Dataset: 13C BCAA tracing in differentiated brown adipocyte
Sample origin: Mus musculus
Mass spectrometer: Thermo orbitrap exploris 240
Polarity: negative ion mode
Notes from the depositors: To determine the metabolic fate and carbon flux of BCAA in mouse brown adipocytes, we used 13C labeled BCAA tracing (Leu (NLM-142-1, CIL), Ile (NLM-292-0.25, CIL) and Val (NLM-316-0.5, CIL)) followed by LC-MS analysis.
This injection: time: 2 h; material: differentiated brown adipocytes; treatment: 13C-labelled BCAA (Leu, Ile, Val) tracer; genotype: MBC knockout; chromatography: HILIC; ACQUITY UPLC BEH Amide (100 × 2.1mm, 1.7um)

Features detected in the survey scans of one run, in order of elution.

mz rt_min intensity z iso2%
521.0332 5.58 5.8e5 1 15
193.0354 5.58 1.6e5 - -
531.1656 5.58 1.5e5 - -
537.0082 5.58 1.0e5 - -
153.0669 5.58 9.9e4 - -
126.9050 5.58 9.1e4 - -
662.0133 5.58 7.5e4 - -
278.9815 5.59 2.5e5 - -
137.9867 5.59 2.4e5 - -
896.0781 5.59 1.5e5 - -
875.5951 5.59 1.4e5 - -
374.0362 5.59 1.3e5 - -
79.9573 5.61 8.6e5 - -
121.0882 5.61 7.4e5 - -
125.0068 5.61 5.8e5 - -
122.9759 5.61 4.1e5 - -
646.0489 5.61 2.9e5 - -
125.0045 5.61 2.7e5 - -
286.0604 5.61 2.3e5 - -
95.0138 5.61 1.6e5 - -
536.9966 5.61 1.4e5 - -
305.0699 5.61 1.0e5 - -
202.0888 5.61 8.5e4 - -
641.0907 5.61 8.3e4 - -
179.0495 5.61 8.3e4 - -
281.2488 5.61 7.1e4 - -
126.0309 5.61 6.9e4 - -
129.0558 5.61 6.5e4 - -
306.0865 5.62 5.7e5 - -
286.9780 5.62 5.6e5 - -
411.9835 5.62 2.8e5 - -
364.0916 5.62 2.8e5 - -
293.0492 5.62 2.2e5 - -
396.0183 5.62 1.9e5 - -
396.0058 5.62 1.8e5 - -
203.0742 5.62 1.6e5 - -
492.1197 5.62 1.3e5 - -
327.1128 5.62 1.3e5 - -
377.0992 5.62 1.0e5 - -
99.0085 5.62 8.7e4 - -
202.0689 5.62 7.7e4 - -
343.0366 5.64 2.8e5 - -
323.0793 5.64 2.5e5 - -
217.0828 5.64 2.0e5 - -
199.9694 5.64 1.7e5 - -
326.1246 5.64 8.9e4 - -
427.1261 5.64 8.8e4 - -
255.0723 5.64 7.4e4 - -
324.0938 5.64 6.7e4 - -
155.0018 5.65 8.1e5 - -
296.1352 5.65 5.2e5 - -
497.2043 5.65 5.0e5 - -
315.0935 5.65 4.9e5 - -
300.1487 5.65 4.4e5 - -
399.0960 5.65 4.3e5 - -
261.0551 5.65 4.0e5 - -
338.0561 5.65 3.6e5 1 -
123.9021 5.65 2.6e5 - -
459.1087 5.65 2.1e5 - -
123.0927 5.65 1.9e5 - -
119.0818 5.65 1.7e5 - -
74.0247 5.65 1.7e5 - -
260.0710 5.65 1.6e5 - -
225.0153 5.65 1.4e5 - -
405.1148 5.65 1.2e5 - -
125.9003 5.65 1.2e5 - -
382.1115 5.65 1.1e5 - -
126.0561 5.65 1.1e5 - -
334.1340 5.65 7.5e4 - -
135.0452 5.65 6.7e4 - -
164.0353 5.65 6.6e4 - -
326.1095 5.67 8.5e5 - -
196.0615 5.67 6.9e5 - -
117.0194 5.67 6.2e5 1 -
279.0778 5.67 4.2e5 - -
442.1329 5.67 4.1e5 - -
316.1304 5.67 3.9e5 - -
376.1245 5.67 3.4e5 - -
278.0437 5.67 3.0e5 - -
344.0722 5.67 2.7e5 - -
263.1002 5.67 2.6e5 - -
285.0828 5.67 2.6e5 - -
405.1042 5.67 2.4e5 - -
437.1233 5.67 1.9e5 - -
463.0929 5.67 1.8e5 - -
420.0587 5.67 1.8e5 1 -
122.0855 5.67 1.7e5 - -
458.1069 5.67 1.5e5 - -
153.0669 5.67 1.3e5 - -
367.0890 5.67 1.2e5 - -
238.0252 5.67 1.2e5 - -
219.0652 5.67 1.1e5 - -
442.1206 5.67 1.1e5 - -
133.0143 5.67 9.8e4 - -
328.1160 5.67 9.0e4 - -
136.0333 5.67 8.1e4 - -
293.0689 5.67 7.8e4 - -
215.0420 5.67 7.5e4 - -
366.1023 5.67 6.9e4 - -
190.0721 5.67 6.8e4 - -
156.0013 5.67 6.7e4 - -
502.0616 5.67 6.7e4 - -
149.0455 5.68 9.1e5 - -
328.1074 5.68 5.0e5 - -
179.0508 5.68 2.1e5 - -
215.0258 5.68 2.0e5 - -
171.0775 5.68 1.9e5 - -
383.1420 5.68 1.6e5 - -
375.1406 5.68 1.3e5 - -
370.0810 5.68 1.1e5 - -
284.0518 5.68 1.1e5 - -
322.0783 5.68 1.1e5 - -
404.0808 5.68 9.5e4 - -
345.1029 5.68 9.0e4 - -
361.0804 5.68 8.7e4 - -
210.0383 5.68 8.3e4 - -
426.0755 5.68 7.8e4 - -
147.9466 5.68 7.0e4 - -
75.0362 5.69 4.1e5 - -
259.1202 5.69 2.8e5 - -
119.0261 5.69 2.8e5 - -
89.0225 5.69 1.2e5 - -
203.0864 5.69 1.2e5 - -
316.1709 5.69 9.6e4 - -
195.0510 5.69 8.8e4 - -
300.0930 5.69 7.5e4 - -
217.0225 5.69 6.4e4 - -
76.0395 5.71 4.0e5 - -
483.1731 5.71 3.4e5 1 -
373.1346 5.71 3.0e5 - -
193.0717 5.71 3.0e5 - -
260.9802 5.71 1.4e5 - -
311.0435 5.71 1.1e5 - -
321.1305 5.71 1.1e5 - -
314.9802 5.71 1.0e5 - -
303.1100 5.71 8.4e4 - -
365.0892 5.71 7.3e4 - -
393.0456 5.71 7.0e4 - -
374.9917 5.71 6.4e4 - -
385.1141 5.71 6.2e4 - -
72.9931 5.72 8.1e5 - -
469.1246 5.72 7.4e5 1 -
171.0663 5.72 5.4e5 - -
371.0637 5.72 2.1e5 - -
196.0017 5.72 2.0e5 - -
214.0293 5.72 1.8e5 - -
180.0778 5.72 1.5e5 - -
258.9823 5.72 1.4e5 - -
403.0830 5.72 1.3e5 - -
246.0496 5.72 1.2e5 - -
295.0573 5.72 1.1e5 - -
299.0986 5.72 1.0e5 - -
329.1101 5.72 9.8e4 - -
220.0649 5.72 8.2e4 - -
271.0225 5.72 7.7e4 - -
229.0031 5.72 7.1e4 - -
343.0494 5.72 6.8e4 - -
449.1080 5.72 6.8e4 - -
99.0451 5.72 6.6e4 - -
340.0702 5.72 6.6e4 - -
325.0892 5.72 6.1e4 - -
282.0832 5.74 7.4e5 1 -
85.0295 5.74 5.9e5 - -
321.0804 5.74 5.7e5 - -
225.0616 5.74 5.7e5 - -
321.0680 5.74 5.1e5 1 13
73.0295 5.74 4.7e5 - -
95.0138 5.74 3.9e5 - -
125.0244 5.74 3.2e5 - -
102.0196 5.74 2.9e5 - -
202.0850 5.74 2.8e5 - -
155.0115 5.74 2.7e5 - -
83.0138 5.74 2.3e5 - -
205.0525 5.74 2.1e5 - -
268.0675 5.74 2.1e5 - -
279.0894 5.74 1.5e5 - -
115.0401 5.74 1.3e5 - -
207.0510 5.74 1.3e5 - -
400.1280 5.74 1.2e5 - -
199.0377 5.74 1.2e5 - -
328.0527 5.74 1.1e5 - -
97.0295 5.74 1.0e5 - -
328.0711 5.74 9.9e4 - -
344.1346 5.74 7.6e4 - -
147.0299 5.74 7.3e4 - -
267.0835 5.74 7.2e4 - -
276.0661 5.74 7.0e4 - -
127.0013 5.74 6.9e4 - -
167.0132 5.74 6.8e4 - -
220.9960 5.74 6.3e4 - -
546.1725 5.75 6.4e5 - -
245.0779 5.75 5.0e5 - -
217.0367 5.75 5.0e5 - -
333.1306 5.75 4.2e5 - -
481.1198 5.75 4.1e5 - -
269.0879 5.75 3.6e5 - -
261.0593 5.75 3.2e5 - -
116.9286 5.75 3.0e5 - -
470.1086 5.75 2.6e5 - -
222.0620 5.75 2.6e5 - -
177.0404 5.75 2.5e5 - -
202.0837 5.75 2.4e5 - -
215.0381 5.75 2.3e5 - -
290.0454 5.75 2.2e5 - -
153.0169 5.75 2.0e5 - -
337.0455 5.75 1.8e5 - -
261.0468 5.75 1.5e5 - -
191.0197 5.75 1.5e5 - -
403.0707 5.75 1.5e5 - -
184.0285 5.75 1.3e5 - -
419.0476 5.75 1.2e5 - -
173.0567 5.75 1.1e5 - -
401.0753 5.75 1.1e5 - -
243.0489 5.75 9.6e4 - -
203.0868 5.75 9.6e4 - -
163.0248 5.75 9.4e4 - -
242.0783 5.75 9.4e4 - -
129.0194 5.75 9.2e4 - -
277.0331 5.75 8.8e4 - -
419.0571 5.75 8.5e4 - -
135.9452 5.75 8.3e4 - -
307.0844 5.75 7.6e4 - -
310.1145 5.75 7.3e4 - -
425.1408 5.75 6.6e4 - -
243.0620 5.75 6.5e4 - -
175.0361 5.75 6.3e4 - -
501.0506 5.75 6.2e4 - -
202.9874 5.75 6.1e4 - -
146.0282 5.75 6.1e4 - -
299.0063 5.77 6.8e5 1 -
221.0667 5.77 5.0e5 1 -
223.0200 5.77 4.7e5 1 -
271.0672 5.77 3.2e5 1 -
283.0293 5.77 3.1e5 - -
337.0545 5.77 3.0e5 - -
298.1145 5.77 2.9e5 - -
225.0518 5.77 2.9e5 - -
305.0232 5.77 2.4e5 - -
381.0091 5.77 2.1e5 - -
153.0670 5.77 2.0e5 - -
359.0506 5.77 2.0e5 - -
360.0968 5.77 1.9e5 - -
165.0404 5.77 1.5e5 - -
201.0381 5.77 1.5e5 - -
132.0302 5.77 1.3e5 - -
321.0131 5.77 8.7e4 - -
91.0036 5.77 8.2e4 - -
159.0775 5.77 7.8e4 - -
425.0523 5.77 7.3e4 - -
365.0312 5.77 7.0e4 - -
336.0239 5.77 6.5e4 - -
342.0825 5.78 3.1e5 - -
320.9971 5.78 9.3e4 - -
202.0738 5.78 8.9e4 - -
396.9828 5.78 7.7e4 - -
387.0260 5.78 7.2e4 - -
263.0125 5.78 6.7e4 - -
344.0396 5.78 6.7e4 - -
116.9725 5.80 1.1e5 - -
288.0618 5.81 1.1e5 - -
513.1549 5.81 7.4e4 - -
354.0480 5.81 6.3e4 - -
114.0561 5.82 7.8e5 1 9
315.0809 5.82 2.8e5 - -
333.0917 5.82 2.4e5 1 -
219.9776 5.82 8.6e4 - -
146.9660 5.84 8.3e5 - -
220.0075 5.84 1.2e5 - -
116.0353 5.85 2.5e5 1 16
213.0172 5.85 1.4e5 - -
240.0362 5.85 1.4e5 - -
302.0730 5.87 6.9e5 1 -
201.0255 5.87 6.8e5 - -
194.9059 5.87 2.5e5 - -
235.9536 5.87 1.9e5 - -
197.0429 5.87 1.7e5 - -
174.9924 5.87 1.6e5 - -
143.9914 5.87 1.3e5 - -
99.0063 5.87 1.1e5 - -
278.0006 5.87 9.6e4 - -
112.0153 5.87 6.8e4 - -
246.9812 5.87 6.4e4 - -
275.0540 5.88 1.9e5 - -
179.0380 5.88 1.3e5 - -
277.0511 5.88 6.3e4 - -
172.9579 5.89 1.7e5 - -
278.9292 5.89 1.5e5 - -
252.8925 5.91 2.6e5 - -
162.9398 5.91 1.3e5 - -
546.8236 5.92 7.2e4 - -
111.0313 5.92 6.3e4 - -
221.0308 5.94 7.0e5 - -
238.0933 5.94 3.8e5 - -
102.0197 5.94 1.3e5 - -
236.1656 5.94 1.1e5 - -
181.0715 5.94 9.7e4 - -
299.0026 5.94 8.4e4 - -
206.0670 5.94 7.0e4 - -
173.0568 5.94 6.7e4 - -
219.0655 5.95 7.8e5 - -
392.8797 5.95 6.9e5 1 27
210.9627 5.95 2.5e5 - -
137.9963 5.95 1.7e5 - -
235.9737 5.95 1.7e5 - -
688.7905 5.95 1.6e5 1 59
267.0907 5.95 1.4e5 - -
234.0845 5.95 1.3e5 - -
132.9465 5.95 1.2e5 - -
233.0780 5.95 1.1e5 - -
690.8074 5.95 1.0e5 - -
132.0667 5.95 7.5e4 - -
180.0415 5.95 6.9e4 - -
260.9595 5.95 6.8e4 - -
228.0281 5.95 6.3e4 - -
686.8112 5.96 8.7e5 1 50
294.9031 5.96 7.5e5 1 19
452.9014 5.96 7.3e5 1 27
588.8343 5.96 6.6e5 1 32
338.9287 5.96 6.6e5 - -
648.8553 5.96 6.4e5 1 47
744.8533 5.96 5.6e5 - -
784.7885 5.96 5.1e5 1 56
336.9712 5.96 4.9e5 - -
490.8571 5.96 4.9e5 1 41
436.9060 5.96 4.6e5 - -
356.9407 5.96 4.0e5 - -
454.9175 5.96 4.0e5 - -
434.9478 5.96 3.3e5 - -
187.0014 5.96 3.1e5 - -
882.7653 5.96 2.9e5 - -
238.9940 5.96 2.6e5 - -
604.8657 5.96 2.3e5 - -
534.8834 5.96 2.0e5 - -
159.9652 5.96 1.9e5 - -
354.9240 5.96 1.9e5 - -
139.9756 5.96 1.8e5 - -
203.0742 5.96 1.8e5 - -
532.9250 5.96 1.5e5 - -
160.9933 5.96 1.4e5 - -
240.9522 5.96 1.4e5 - -
216.0280 5.96 1.3e5 - -
170.9702 5.96 1.3e5 - -
203.0867 5.96 1.2e5 - -
97.9774 5.96 1.1e5 - -
212.9574 5.96 1.0e5 - -
171.0066 5.96 1.0e5 - -
884.7435 5.96 9.6e4 - -
314.9803 5.96 9.5e4 - -
606.8636 5.96 8.9e4 - -
203.0858 5.96 8.7e4 - -
412.9568 5.96 8.3e4 - -
396.9792 5.96 8.0e4 - -
788.7860 5.96 7.4e4 - -
147.0300 5.96 7.1e4 - -
436.9458 5.96 6.9e4 - -
258.9642 5.96 6.6e4 - -
394.8953 5.96 6.3e4 - -
670.8373 5.96 6.1e4 - -
156.9871 5.98 8.3e5 - -
182.0571 5.98 4.1e5 - -
114.9803 5.98 2.0e5 - -
786.7658 5.98 1.3e5 - -
172.0726 5.98 1.2e5 - -
788.7655 5.98 9.1e4 - -
265.0750 5.98 8.3e4 - -
227.0327 5.98 6.1e4 - -
235.1816 5.99 5.2e5 1 -
150.0422 5.99 4.3e5 - -
207.0636 5.99 3.8e5 - -
158.9701 6.01 2.8e5 - -
590.8137 6.01 1.4e5 - -
448.8463 6.01 1.2e5 - -
334.8384 6.02 2.3e5 - -
350.8690 6.02 2.1e5 - -
394.8590 6.02 1.7e5 - -
492.8366 6.02 1.6e5 - -
432.8149 6.02 1.5e5 - -
94.9806 6.02 1.4e5 - -
160.9494 6.02 9.4e4 - -
530.7922 6.02 8.3e4 - -
254.8907 6.02 7.1e4 - -
336.8366 6.02 6.3e4 - -
252.8925 6.03 3.5e5 - -
236.8612 6.03 2.3e5 - -
296.8824 6.03 1.0e5 - -
171.0662 6.03 9.0e4 - -
227.0674 6.06 3.9e5 1 -
318.8644 6.06 1.1e5 - -
474.8831 6.06 7.7e4 - -
416.8410 6.06 7.2e4 - -
432.8724 6.06 6.5e4 - -
292.0610 6.08 3.5e5 1 4
162.9398 6.08 1.7e5 - -
334.8958 6.08 1.3e5 - -
376.9057 6.08 1.3e5 - -
278.9292 6.09 2.2e5 1 13
236.9186 6.09 2.1e5 - -
193.0717 6.09 1.2e5 - -
220.8872 6.09 9.9e4 - -
458.9092 6.10 6.1e4 - -
